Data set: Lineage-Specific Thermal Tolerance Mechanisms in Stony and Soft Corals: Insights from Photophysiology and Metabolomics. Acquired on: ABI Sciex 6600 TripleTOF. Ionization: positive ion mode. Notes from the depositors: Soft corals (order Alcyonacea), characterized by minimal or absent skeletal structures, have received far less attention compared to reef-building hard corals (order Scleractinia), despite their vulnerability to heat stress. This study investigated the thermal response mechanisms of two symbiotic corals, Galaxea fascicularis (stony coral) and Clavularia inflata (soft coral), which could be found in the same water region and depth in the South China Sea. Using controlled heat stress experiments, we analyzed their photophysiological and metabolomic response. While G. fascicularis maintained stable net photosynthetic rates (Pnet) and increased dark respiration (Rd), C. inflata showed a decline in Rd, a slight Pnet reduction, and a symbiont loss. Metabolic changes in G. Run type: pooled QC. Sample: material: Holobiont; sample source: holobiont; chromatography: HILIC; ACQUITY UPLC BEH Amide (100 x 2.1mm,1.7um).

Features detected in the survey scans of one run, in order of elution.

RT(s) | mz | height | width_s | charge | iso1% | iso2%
226 | 344.083 | 1.1e6 | 18 | - | - | -
227 | 162.112 | 5.4e6 | 3 | - | - | -
227 | 423.137 | 3.7e6 | 18 | - | - | -
227 | 162.058 | 2.8e6 | 3 | - | - | -
227 | 384.148 | 2.7e6 | 14 | - | - | -
227 | 272.113 | 2.3e6 | 10 | - | - | -
227 | 402.285 | 1.5e6 | 3 | - | - | -
227 | 265.082 | 1.1e6 | 14 | - | - | -
227 | 311.124 | 1.0e6 | 5 | - | - | -
228 | 84.081 | 8.5e6 | 5 | 1 | 6 | -
228 | 388.219 | 1.6e6 | 4 | - | - | -
228 | 467.159 | 1.8e6 | 3 | - | - | -
229 | 304.132 | 9.1e6 | 5 | 1 | 17 | -
229 | 436.327 | 3.6e6 | 3 | - | - | -
229 | 439.194 | 3.5e6 | 3 | - | - | -
229 | 152.057 | 2.5e6 | 5 | - | - | -
229 | 252.134 | 2.3e6 | 11 | - | - | -
229 | 428.264 | 1.5e6 | 4 | - | - | -
229 | 182.115 | 1.3e6 | 4 | - | - | -
229 | 439.111 | 1.1e6 | 20 | - | - | -
229 | 204.102 | 1.0e6 | 3 | - | - | -
230 | 666.434 | 1.0e7 | 4 | 1 | 40 | 7
230 | 170.140 | 2.8e6 | 17 | - | - | -
230 | 437.153 | 2.8e6 | 26 | - | - | -
230 | 418.182 | 2.2e6 | 16 | 1 | 29 | -
230 | 432.198 | 1.9e6 | 17 | - | - | -
230 | 371.145 | 1.3e6 | 11 | - | - | -
230 | 168.077 | 1.3e6 | 5 | - | - | -
230 | 400.269 | 1.2e6 | 3 | - | - | -
230 | 140.082 | 1.0e7 | 5 | 1 | 7 | -
231 | 184.064 | 7.9e6 | 6 | - | - | -
231 | 158.117 | 3.1e6 | 3 | - | - | -
231 | 650.403 | 1.5e6 | 3 | - | - | -
231 | 407.715 | 1.3e6 | 3 | - | - | -
231 | 143.129 | 1.0e6 | 15 | - | - | -
232 | 369.200 | 2.1e6 | 3 | - | - | -
232 | 232.165 | 1.5e6 | 4 | - | - | -
232 | 309.060 | 1.3e6 | 28 | - | - | -
232 | 98.097 | 1.2e6 | 3 | - | - | -
232 | 188.128 | 1.0e6 | 3 | - | - | -
232 | 175.110 | 5.1e6 | 4 | - | - | -
232 | 100.112 | 4.8e6 | 9 | - | - | -
232 | 212.068 | 4.4e6 | 4 | - | - | -
232 | 256.103 | 3.0e6 | 4 | - | - | -
232 | 272.080 | 2.9e6 | 4 | - | - | -
232 | 337.104 | 2.7e6 | 16 | 1 | 19 | -
232 | 366.194 | 1.7e6 | 3 | - | - | -
232 | 265.155 | 1.6e6 | 3 | - | - | -
232 | 365.134 | 1.3e6 | 8 | - | - | -
232 | 127.063 | 1.1e6 | 4 | - | - | -
232 | 313.107 | 1.1e6 | 3 | - | - | -
232 | 113.060 | 1.0e6 | 3 | - | - | -
233 | 154.053 | 3.8e6 | 4 | - | - | -
233 | 351.119 | 2.8e6 | 20 | 1 | 23 | -
233 | 330.214 | 2.5e6 | 3 | - | - | -
233 | 543.230 | 1.4e6 | 23 | - | - | -
233 | 253.236 | 1.0e6 | 4 | - | - | -
234 | 397.160 | 1.1e7 | 21 | 1 | 17 | -
234 | 368.265 | 1.1e7 | 5 | 1 | 18 | -
234 | 337.321 | 2.8e6 | 9 | 1 | 25 | -
234 | 652.419 | 1.6e6 | 3 | - | - | -
234 | 353.134 | 1.3e6 | 21 | - | - | -
234 | 547.213 | 1.3e6 | 14 | - | - | -
234 | 392.145 | 1.2e6 | 18 | - | - | -
234 | 548.186 | 1.1e6 | 28 | 1 | 50 | -
234 | 415.171 | 8.7e6 | 28 | - | - | -
234 | 384.177 | 7.3e6 | 30 | 1 | 19 | -
234 | 522.208 | 3.2e6 | 13 | 1 | 27 | -
234 | 252.232 | 3.1e6 | 8 | - | - | -
234 | 321.156 | 1.8e6 | 16 | - | - | -
234 | 414.187 | 1.8e6 | 28 | - | - | -
234 | 509.196 | 1.4e6 | 29 | - | - | -
234 | 370.161 | 1.2e6 | 29 | - | - | -
234 | 259.092 | 1.1e6 | 9 | - | - | -
234 | 557.245 | 9.9e5 | 18 | - | - | -
235 | 83.060 | 7.5e6 | 11 | - | - | -
235 | 99.055 | 5.3e6 | 14 | - | - | -
235 | 100.112 | 4.8e6 | 6 | - | - | -
235 | 295.122 | 2.0e6 | 3 | - | - | -
235 | 444.259 | 1.6e6 | 5 | - | - | -
235 | 636.388 | 1.5e6 | 3 | - | - | -
235 | 172.097 | 1.4e6 | 3 | - | - | -
235 | 128.082 | 1.3e6 | 5 | - | - | -
235 | 434.185 | 1.3e6 | 31 | - | - | -
235 | 624.388 | 1.2e6 | 3 | - | - | -
235 | 227.066 | 1.2e6 | 7 | - | - | -
236 | 226.144 | 5.4e6 | 7 | 1 | 13 | -
236 | 247.167 | 2.1e6 | 42 | - | - | -
236 | 638.403 | 3.5e6 | 4 | 1 | 35 | -
236 | 512.335 | 1.9e6 | 6 | 1 | 27 | -
237 | 158.118 | 1.2e7 | 4 | 1 | 9 | -
237 | 162.055 | 1.4e6 | 11 | - | - | -
237 | 98.975 | 8.7e6 | 11 | - | - | -
238 | 596.356 | 4.0e6 | 3 | 1 | 30 | -
239 | 190.051 | 7.3e6 | 3 | - | - | -
239 | 206.025 | 3.5e6 | 3 | - | - | -
239 | 131.129 | 1.0e6 | 48 | - | - | -
239 | 236.035 | 1.4e7 | 4 | 1 | 7 | 9
239 | 290.171 | 9.2e6 | 3 | - | - | -
239 | 256.133 | 9.2e6 | 3 | - | - | -
239 | 387.123 | 8.2e6 | 3 | - | - | -
239 | 584.195 | 7.5e6 | 3 | - | - | -
239 | 610.372 | 6.1e6 | 3 | 1 | 33 | -
239 | 365.141 | 5.9e6 | 3 | - | - | -
239 | 433.108 | 4.1e6 | 3 | - | - | -
239 | 298.080 | 2.3e6 | 5 | - | - | -
239 | 242.117 | 1.7e6 | 4 | - | - | -
239 | 280.070 | 1.7e6 | 5 | - | - | -
239 | 296.048 | 1.5e6 | 5 | - | - | -
239 | 226.122 | 1.2e6 | 3 | - | - | -
239 | 229.129 | 1.0e6 | 5 | - | - | -
240 | 414.202 | 9.0e6 | 3 | - | - | -
240 | 355.152 | 2.8e6 | 3 | - | - | -
240 | 377.135 | 2.4e6 | 3 | - | - | -
240 | 321.097 | 2.2e6 | 5 | - | - | -
240 | 797.308 | 1.5e6 | 30 | 1 | 41 | -
240 | 328.212 | 1.4e6 | 4 | - | - | -
240 | 337.074 | 1.3e6 | 4 | - | - | -
241 | 540.219 | 1.2e7 | 38 | 1 | 24 | 5
241 | 666.270 | 5.5e6 | 36 | 1 | 19 | 12
241 | 429.187 | 4.8e6 | 32 | 1 | 24 | -
241 | 351.301 | 4.4e6 | 5 | 1 | 23 | -
241 | 549.219 | 4.4e6 | 38 | - | - | -
241 | 412.353 | 4.0e6 | 5 | 1 | 26 | -
241 | 400.171 | 4.0e6 | 23 | - | - | -
241 | 180.063 | 3.2e6 | 5 | - | - | -
241 | 218.127 | 2.6e6 | 3 | - | - | -
241 | 374.204 | 2.4e6 | 3 | - | - | -
241 | 416.175 | 2.0e6 | 20 | - | - | -
241 | 651.250 | 1.9e6 | 38 | - | - | -
241 | 555.238 | 1.6e6 | 38 | - | - | -
241 | 654.251 | 1.5e6 | 30 | - | - | -
241 | 525.219 | 1.2e6 | 24 | - | - | -
241 | 216.134 | 1.0e6 | 5 | - | - | -
241 | 144.066 | 1.2e7 | 17 | - | - | -
241 | 367.212 | 5.2e6 | 5 | 1 | 14 | -
241 | 176.092 | 4.8e6 | 10 | - | - | -
241 | 239.114 | 3.1e6 | 4 | - | - | -
241 | 402.249 | 1.8e6 | 4 | - | - | -
242 | 150.077 | 2.9e6 | 12 | - | - | -
242 | 325.187 | 1.2e6 | 5 | - | - | -
243 | 112.087 | 6.4e6 | 3 | - | - | -
243 | 303.166 | 3.2e6 | 4 | - | - | -
243 | 327.214 | 1.0e7 | 3 | 1 | 15 | -
243 | 100.076 | 3.7e6 | 11 | - | - | -
243 | 192.102 | 1.3e6 | 5 | - | - | -
244 | 171.137 | 1.3e7 | 4 | 1 | 7 | -
244 | 114.103 | 1.1e7 | 4 | - | - | -
244 | 70.065 | 6.2e6 | 4 | 1 | 9 | -
244 | 111.092 | 4.8e6 | 5 | - | - | -
244 | 126.103 | 3.9e6 | 4 | - | - | -
244 | 144.127 | 3.5e6 | 4 | - | - | -
244 | 313.198 | 2.7e6 | 3 | - | - | -
244 | 343.245 | 2.2e6 | 3 | - | - | -
244 | 380.363 | 2.1e6 | 14 | 1 | 29 | -
244 | 130.086 | 1.4e6 | 5 | - | - | -
244 | 72.081 | 1.3e6 | 7 | - | - | -
245 | 97.076 | 4.9e6 | 38 | - | - | -
245 | 279.134 | 1.2e6 | 4 | - | - | -
245 | 324.239 | 1.2e6 | 5 | - | - | -
245 | 168.125 | 1.1e6 | 7 | - | - | -
245 | 445.145 | 9.9e5 | 6 | - | - | -
246 | 554.235 | 5.3e6 | 38 | - | - | -
246 | 790.314 | 2.5e6 | 26 | 1 | 40 | -
246 | 112.076 | 1.4e6 | 7 | - | - | -
246 | 796.621 | 1.2e6 | 24 | - | - | -
247 | 83.060 | 7.3e6 | 16 | 1 | 5 | -
247 | 84.056 | 3.3e6 | 26 | - | - | -
247 | 110.071 | 4.4e6 | 18 | - | - | -
247 | 112.051 | 2.6e6 | 15 | - | - | -
247 | 114.091 | 1.8e6 | 14 | - | - | -
248 | 181.097 | 6.2e6 | 4 | - | - | -
248 | 216.098 | 2.0e6 | 9 | - | - | -
249 | 227.139 | 1.0e6 | 10 | - | - | -
249 | 214.191 | 2.9e6 | 4 | - | - | -
249 | 437.323 | 2.4e6 | 5 | 1 | 25 | -
250 | 93.037 | 1.5e7 | 4 | 1 | 4 | 5
250 | 196.094 | 3.0e6 | 4 | - | - | -
250 | 131.129 | 1.1e6 | 11 | - | - | -
250 | 175.110 | 1.0e6 | 4 | - | - | -
251 | 98.097 | 5.4e6 | 4 | - | - | -
251 | 176.103 | 6.5e6 | 3 | - | - | -
251 | 99.055 | 5.2e6 | 15 | - | - | -
251 | 255.218 | 1.0e6 | 4 | - | - | -
252 | 215.103 | 5.2e6 | 7 | 1 | 10 | -
252 | 225.207 | 1.9e6 | 12 | - | - | -
253 | 259.202 | 6.9e6 | 4 | 1 | 14 | -
253 | 811.324 | 1.2e6 | 40 | - | - | -
253 | 244.154 | 1.1e6 | 3 | - | - | -
253 | 176.128 | 1.9e6 | 4 | - | - | -
253 | 804.329 | 1.8e6 | 17 | 1 | 43 | -
253 | 410.232 | 1.5e6 | 18 | - | - | -
253 | 315.195 | 1.3e6 | 12 | - | - | -
254 | 297.185 | 2.9e6 | 26 | - | - | -
254 | 226.144 | 2.0e6 | 5 | - | - | -
255 | 234.149 | 7.4e6 | 5 | 1 | 17 | -
255 | 398.976 | 1.1e6 | 17 | - | - | -
255 | 98.975 | 1.2e7 | 17 | - | - | -
255 | 282.014 | 7.8e6 | 23 | 1 | 21 | -
255 | 126.078 | 6.1e6 | 24 | - | - | -
